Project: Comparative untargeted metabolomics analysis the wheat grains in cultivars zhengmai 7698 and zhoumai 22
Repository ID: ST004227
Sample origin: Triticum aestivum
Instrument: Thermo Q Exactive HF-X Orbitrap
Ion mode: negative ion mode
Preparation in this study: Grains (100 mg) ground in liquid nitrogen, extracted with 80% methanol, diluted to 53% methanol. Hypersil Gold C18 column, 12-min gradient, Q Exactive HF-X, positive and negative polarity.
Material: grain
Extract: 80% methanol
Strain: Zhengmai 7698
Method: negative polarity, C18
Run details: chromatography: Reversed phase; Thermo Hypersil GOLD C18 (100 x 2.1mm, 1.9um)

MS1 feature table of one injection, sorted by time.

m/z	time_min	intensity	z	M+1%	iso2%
212.9978	5.45	6.1e6	-	-	-
142.0652	5.45	2.7e6	-	-	-
265.0306	5.45	2.6e6	-	-	-
227.0923	5.45	2.6e6	-	-	-
511.2401	5.45	2.4e6	-	-	-
590.2102	5.45	2.4e6	-	-	-
115.0389	5.45	2.1e6	-	-	-
570.1738	5.45	2.0e6	-	-	-
250.0721	5.45	1.7e6	-	-	-
502.0945	5.45	1.6e6	-	-	-
243.0486	5.45	1.6e6	-	-	-
437.1434	5.45	1.4e6	-	-	-
611.2564	5.45	1.4e6	-	-	-
315.1072	5.45	1.2e6	-	-	-
554.1779	5.45	1.2e6	-	-	-
709.1762	5.45	1.1e6	-	-	-
509.1302	5.45	1.1e6	-	-	-
483.1490	5.46	7.6e6	1	20	-
159.0655	5.46	5.1e6	-	-	-
427.1975	5.46	5.0e6	1	27	-
461.1099	5.46	4.2e6	1	20	-
467.1772	5.46	2.8e6	-	-	-
481.1385	5.46	2.8e6	-	-	-
387.1663	5.46	2.6e6	-	-	-
473.2034	5.46	2.5e6	-	-	-
579.2088	5.46	1.9e6	-	-	-
465.1981	5.46	1.8e6	-	-	-
363.1667	5.46	1.7e6	-	-	-
721.2374	5.46	1.4e6	-	-	-
561.2195	5.46	1.2e6	-	-	-
371.1348	5.46	1.2e6	-	-	-
245.0243	5.46	1.1e6	-	-	-
334.1511	5.47	5.3e6	-	-	-
142.9916	5.47	4.9e6	-	-	-
769.2219	5.47	2.3e6	-	-	-
621.2203	5.47	2.2e6	-	-	-
395.0964	5.47	1.8e6	-	-	-
537.1610	5.47	1.7e6	-	-	-
377.0991	5.47	1.3e6	-	-	-
293.1399	5.47	1.1e6	-	-	-
